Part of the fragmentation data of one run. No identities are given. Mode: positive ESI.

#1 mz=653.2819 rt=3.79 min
• 59.0619;1
• 262.9807;7
• 353.0132;6
• 385.1584;3
• 413.2664;14
• 541.1501;2
• 541.1641;7
• 593.3013;3
• 593.3649;7
• 597.2174;28
• 635.2827;4
• 653.2842;100

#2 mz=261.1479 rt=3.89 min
• 54.9877;9
• 98.9748;100
• 99.9788;28
• 128.9576;10
• 140.0001;24
• 140.9594;10
• 141.0026;31
• 158.0111;11
• 158.9947;23
• 159.0311;22
• 159.9980;28
• 160.0364;11
• 178.0115;12
• 200.0579;21
• 226.1873;39
• 242.9439;5

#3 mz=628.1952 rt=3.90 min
• 149.0233;6
• 223.0630;25
• 266.9980;15
• 281.0504;15
• 285.0076;4
• 297.0831;5
• 299.0616;4
• 341.0176;14
• 355.0699;83
• 359.0315;4
• 371.1010;100
• 429.0883;13
• 445.1180;26
• 593.1533;7
• 611.1677;5
• 628.1963;50

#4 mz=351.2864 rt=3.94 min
• 81.0718;1
• 85.0984;1
• 97.1022;1
• 119.0865;1
• 128.9557;1
• 153.0886;1
• 184.9121;1
• 333.2723;1
• 333.2975;1
• 351.2866;100

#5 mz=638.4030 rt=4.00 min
• 105.0350;3
• 279.2309;9
• 325.1427;37
• 497.7547;3
• 499.3420;100
• 525.1857;5
• 526.1830;12
• 581.2399;6
• 582.2452;44
• 592.4973;4
• 621.3201;4
• 621.3801;77
• 638.3973;48

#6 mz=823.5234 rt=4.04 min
• 107.0479;1
• 213.0890;1
• 219.1746;4
• 282.1072;2
• 310.1034;19
• 352.1500;19
• 416.1434;2
• 428.1476;1
• 433.3673;1
• 514.2562;2
• 522.1870;12
• 564.2342;1
• 570.3186;6
• 578.2471;1
• 763.4602;2
• 788.4874;2
• 820.8654;1
• 823.5223;100

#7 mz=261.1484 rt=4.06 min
• 98.9755;100
• 99.9787;31
• 116.9832;4
• 140.0023;4
• 141.0041;39
• 149.0211;17
• 158.9955;18
• 159.0319;19
• 160.0013;16
• 160.0359;18
• 177.0037;7
• 177.0417;16
• 178.0436;7
• 200.0589;9
• 201.0533;5

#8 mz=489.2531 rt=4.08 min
• 149.0207;4
• 151.0268;4
• 160.9913;13
• 169.0925;2
• 187.0985;3
• 204.9810;27
• 222.9917;7
• 246.9883;4
• 265.0027;5
• 273.1144;6
• 291.1264;8
• 317.1049;65
• 335.1185;33
• 353.1300;10
• 377.1271;13
• 395.1398;3
• 489.2520;100

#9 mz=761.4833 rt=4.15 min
• 179.1068;4
• 184.0727;4
• 219.1742;89
• 688.3948;3
• 744.4592;10
• 761.4859;100

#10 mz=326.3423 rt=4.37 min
• 57.0729;1
• 88.1139;1
• 98.9838;13
• 121.0255;3
• 128.9512;2
• 149.0222;12
• 174.9905;3
• 175.1341;2
• 183.1014;2
• 215.0243;3
• 233.0354;2
• 250.9992;6
• 251.0423;2
• 284.2866;2
• 284.3038;1
• 285.1659;9
• 309.2306;5
• 326.3396;100

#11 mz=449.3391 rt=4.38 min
• 59.0626;100

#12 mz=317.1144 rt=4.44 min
• 98.9754;7
• 128.9529;3
• 214.9521;6
• 256.9645;70
• 274.9754;17
• 282.2466;2
• 317.1149;100

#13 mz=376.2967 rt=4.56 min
• 95.0910;1
• 218.1331;1
• 256.9635;13
• 272.8486;1
• 274.9740;4
• 275.9392;1
• 298.8836;1
• 302.1857;2
• 316.9026;4
• 318.8754;1
• 341.2307;1
• 341.3050;3
• 356.2401;1
• 358.3489;1
• 359.3167;2
• 359.3523;1
• 374.2740;1
• 376.3019;100

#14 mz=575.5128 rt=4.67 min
• 102.1356;1
• 149.0255;1
• 474.3243;2
• 573.6677;2
• 573.7083;1
• 575.5119;100

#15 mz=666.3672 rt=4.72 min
• 509.1854;10
• 565.2484;9
• 621.3112;93
• 666.3702;100

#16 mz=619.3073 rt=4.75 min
• 431.1444;9
• 478.4196;100
• 478.4417;19
• 601.5088;33

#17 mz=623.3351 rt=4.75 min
• 223.0511;15
• 224.0544;13
• 271.2059;8
• 272.2097;11
• 279.1149;12
• 280.1183;14
• 281.1212;9
• 335.1781;9
• 336.1811;15
• 337.1829;11
• 434.1577;10
• 435.1599;11
• 454.1272;19
• 455.1295;26
• 510.1895;54
• 511.1930;100
• 566.2530;22
• 567.2557;83

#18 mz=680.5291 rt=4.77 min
• 59.0623;12
• 184.0724;11
• 335.1782;3
• 453.1249;3
• 509.1849;13
• 565.2491;13
• 621.3131;100
• 622.3140;5
• 680.5268;30

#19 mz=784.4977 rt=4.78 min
• 184.0720;55
• 221.1159;23
• 339.2884;7
• 381.3412;21
• 485.2192;39
• 599.5005;7
• 599.5198;9
• 601.4967;9
• 625.5306;7
• 643.5292;28
• 645.4406;35
• 683.2358;10
• 724.2790;31
• 743.2453;8
• 749.4673;79
• 766.5267;29
• 767.4737;100
• 781.9953;10

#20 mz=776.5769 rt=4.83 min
• 184.0723;20
• 758.5706;10
• 776.5804;100

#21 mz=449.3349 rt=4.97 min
• 59.0627;100
• 59.0716;29
• 413.2804;13
• 431.3875;27

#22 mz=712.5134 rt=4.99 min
• 88.1128;11
• 146.9832;1
• 184.0694;1
• 339.2936;1
• 365.2403;2
• 425.1697;1
• 529.4175;2
• 571.4682;1
• 653.4236;4
• 653.4689;1
• 694.4373;1
• 695.5609;2
• 710.2546;1
• 712.5148;100

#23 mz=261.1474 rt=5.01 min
• 98.9747;100
• 99.9783;14
• 140.0004;32
• 141.0042;13
• 158.9934;14
• 159.0308;17
• 160.0381;14
• 201.0614;20
• 215.1813;16
• 220.0938;4

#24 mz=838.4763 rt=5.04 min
• 339.2893;83
• 385.2735;63
• 649.5178;3
• 803.5225;7
• 821.5321;23
• 838.4805;100

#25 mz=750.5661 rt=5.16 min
• 146.9799;3
• 184.0723;25
• 478.3312;2
• 496.3394;5
• 545.4554;5
• 567.4373;29
• 691.4299;28
• 750.5618;100

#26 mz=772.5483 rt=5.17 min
• 146.9802;1
• 184.0724;4
• 313.2737;1
• 587.5037;1
• 589.4795;14
• 685.4100;3
• 698.5329;1
• 713.4692;11
• 714.5125;1
• 754.5363;1
• 772.5445;100

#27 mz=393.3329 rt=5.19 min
• 57.0736;6
• 71.0891;5
• 72.0900;6
• 149.0224;99
• 150.0257;98
• 151.0280;48
• 167.0295;4
• 167.0386;5
• 168.0349;9
• 169.0383;15
• 280.1652;11
• 281.1646;17
• 281.1824;4
• 333.2451;5
• 376.2549;18
• 393.3336;100

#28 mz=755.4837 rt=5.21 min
• 184.0725;3
• 337.2744;3
• 339.2891;3
• 514.4609;12
• 549.4909;3
• 572.5028;6
• 638.4543;26
• 696.4153;4
• 696.4771;6
• 697.5255;84
• 755.4868;100

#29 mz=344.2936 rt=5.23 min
• 98.9841;6
• 133.0859;2
• 151.0516;2
• 152.0599;4
• 174.9898;3
• 215.0244;6
• 229.0951;3
• 250.9996;6
• 262.9791;4
• 314.2505;4
• 327.0107;6
• 327.0761;58
• 327.1988;12
• 328.2641;10
• 329.2690;2
• 344.2950;100

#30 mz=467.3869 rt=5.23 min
• 59.0632;1
• 389.3727;3
• 407.3069;1
• 467.3868;100

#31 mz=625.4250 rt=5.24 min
• 175.0145;3
• 275.0685;3
• 331.1309;49
• 337.2733;3
• 339.2892;8
• 387.1932;49
• 569.3587;8
• 625.4233;100

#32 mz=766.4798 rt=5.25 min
• 162.9555;2
• 184.0720;3
• 339.2932;2
• 575.5012;1
• 583.4208;1
• 607.4678;1
• 625.5169;6
• 679.5062;1
• 705.4540;1
• 707.4024;17
• 707.4714;1
• 748.4852;2
• 764.0267;1
• 766.4771;100

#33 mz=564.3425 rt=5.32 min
• 203.1439;5
• 219.1734;56
• 260.1652;18
• 303.1699;3
• 346.1749;42
• 547.3353;6
• 564.3434;100

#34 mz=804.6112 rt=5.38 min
• 184.0721;23
• 185.0775;2
• 186.0763;1
• 413.2630;3
• 414.2681;3
• 575.5010;4
• 619.5147;1
• 621.4789;1
• 663.5001;2
• 717.4405;8
• 761.4763;1
• 786.5049;4
• 786.5950;4
• 802.0081;2
• 804.6091;100

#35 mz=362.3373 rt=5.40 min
• 57.0751;31
• 75.0459;18
• 97.0656;10
• 120.1007;100
• 163.0724;26
• 260.9552;33
• 302.1520;88

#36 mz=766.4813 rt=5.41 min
• 162.9556;2
• 184.0732;5
• 313.2748;1
• 339.2893;2
• 341.3045;3
• 545.4514;1
• 575.5023;2
• 576.5049;3
• 577.5089;9
• 583.4123;2
• 625.5165;11
• 699.5397;1
• 706.4087;1
• 707.4060;20
• 748.4793;1
• 749.5226;1
• 764.0094;1
• 766.4810;100

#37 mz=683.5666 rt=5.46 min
• 494.4911;4
• 500.5005;22
• 580.4655;2
• 624.4916;40
• 683.5652;100

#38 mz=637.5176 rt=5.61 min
• 111.1153;1
• 184.0757;2
• 201.1647;2
• 491.3444;3
• 577.3021;3
• 581.2437;28
• 637.5192;100

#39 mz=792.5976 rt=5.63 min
• 339.2897;100
• 603.5346;3
• 757.5369;5
• 775.5475;18

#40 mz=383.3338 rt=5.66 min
• 57.0708;1
• 67.0564;3
• 71.0856;2
• 95.0870;1
• 113.0628;3
• 123.1222;2
• 147.1209;4
• 163.1191;3
• 177.1255;3
• 187.1508;3
• 201.1270;4
• 247.2431;3
• 301.1431;30
• 301.2937;2
• 365.3189;1
• 383.3289;100

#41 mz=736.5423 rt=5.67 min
• 184.0730;2
• 547.4692;8
• 551.5017;51
• 553.4767;5
• 595.4709;22
• 677.4728;4
• 736.5416;100

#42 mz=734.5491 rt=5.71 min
• 184.0724;19
• 185.0770;6
• 186.0774;6
• 187.0785;1
• 549.4891;12
• 554.5175;1
• 571.4749;1
• 593.4545;4
• 691.4257;2
• 732.1690;1
• 734.5540;100

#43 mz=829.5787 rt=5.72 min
• 184.0718;11
• 185.0754;1
• 219.1712;1
• 375.2894;1
• 476.3049;2
• 477.3193;2
• 548.4739;4
• 574.2783;3
• 575.2860;1
• 627.5245;1
• 639.4918;1
• 646.4805;6
• 710.4158;2
• 769.4824;7
• 770.4717;7
• 811.6013;4
• 811.6418;1
• 829.5735;100

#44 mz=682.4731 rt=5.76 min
• 203.1785;2
• 224.2358;2
• 269.2298;1
• 322.2145;22
• 361.2741;44
• 541.4626;6
• 664.4774;2
• 682.4811;100

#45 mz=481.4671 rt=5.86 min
• 198.1840;5
• 225.2312;16
• 226.2150;40
• 226.2353;3
• 243.2425;16
• 254.2488;3
• 281.2927;19
• 282.2789;72
• 299.3052;14
• 420.7499;2
• 463.4571;9
• 481.4723;100

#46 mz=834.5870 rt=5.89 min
• 184.0730;21
• 207.9971;4
• 563.3564;6
• 576.3645;2
• 627.5297;2
• 632.4254;1
• 647.4510;5
• 649.5180;11
• 674.4417;1
• 675.4482;2
• 675.4768;2
• 676.4550;8
• 692.4472;2
• 703.5762;1
• 747.4932;3
• 752.5172;3
• 788.5767;1
• 834.5845;100

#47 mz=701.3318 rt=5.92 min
• 125.0015;4
• 184.0730;100
• 264.2766;6
• 265.2732;7
• 503.5008;3
• 520.5127;3
• 521.5056;4
• 521.5232;3
• 538.5104;6
• 538.5290;3
• 560.4755;18
• 603.5350;4
• 642.4714;5
• 660.2845;10
• 683.5466;9

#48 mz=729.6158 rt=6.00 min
• 146.9810;10
• 184.0728;100
• 524.4750;14
• 545.4534;5
• 546.4577;29
• 669.4460;5
• 670.4504;44

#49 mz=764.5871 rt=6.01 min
• 184.0723;7
• 337.2743;8
• 579.5289;6
• 623.5039;100
• 706.5386;16

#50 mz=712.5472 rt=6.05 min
• 125.0008;1
• 184.0732;8
• 397.2321;1
• 425.2637;1
• 450.2993;1
• 456.3111;1
• 478.3297;1
• 484.3361;1
• 523.4706;15
• 529.4782;5
• 529.5342;2
• 571.4709;4
• 652.5289;1
• 653.4736;7
• 653.5307;4
• 706.5363;1
• 710.2864;1
• 712.5475;100

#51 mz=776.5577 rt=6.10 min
• 184.0727;7
• 591.5344;100
• 635.5035;46

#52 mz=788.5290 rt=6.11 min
• 184.0731;3
• 603.5345;100
• 647.5031;26
• 788.5389;77

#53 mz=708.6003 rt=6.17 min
• 184.0728;38
• 185.0760;15
• 186.0770;12
• 187.0810;2
• 708.5991;100

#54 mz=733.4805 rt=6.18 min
• 86.0968;3
• 124.9995;7
• 184.0724;100
• 185.0747;44
• 731.2000;10

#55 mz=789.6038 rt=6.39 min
• 184.0719;6
• 604.5385;32
• 605.5502;12
• 648.5084;4
• 649.5200;100
• 789.6083;44

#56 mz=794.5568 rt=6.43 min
• 184.0732;15
• 605.5505;100
• 625.5172;8
• 651.5270;3
• 653.5320;8
• 777.5663;8
• 784.5909;7
• 794.5640;60

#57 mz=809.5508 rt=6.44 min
• 124.9997;5
• 184.0729;100
• 185.0757;33
• 806.9772;9

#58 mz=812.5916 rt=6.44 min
• 184.0735;12
• 185.0762;5
• 186.0775;3
• 207.9974;2
• 341.3053;2
• 605.5488;1
• 627.5337;34
• 649.5159;1
• 671.5026;5
• 769.4755;4
• 812.5991;100

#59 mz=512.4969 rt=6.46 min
• 228.2307;3
• 238.2534;7
• 256.2630;22
• 274.2737;3
• 284.2943;7
• 476.4815;6
• 494.4931;97
• 512.5036;100

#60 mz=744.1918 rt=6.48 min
• 184.0727;18
• 575.5035;8
• 601.5208;11
• 602.5235;18
• 603.5265;100

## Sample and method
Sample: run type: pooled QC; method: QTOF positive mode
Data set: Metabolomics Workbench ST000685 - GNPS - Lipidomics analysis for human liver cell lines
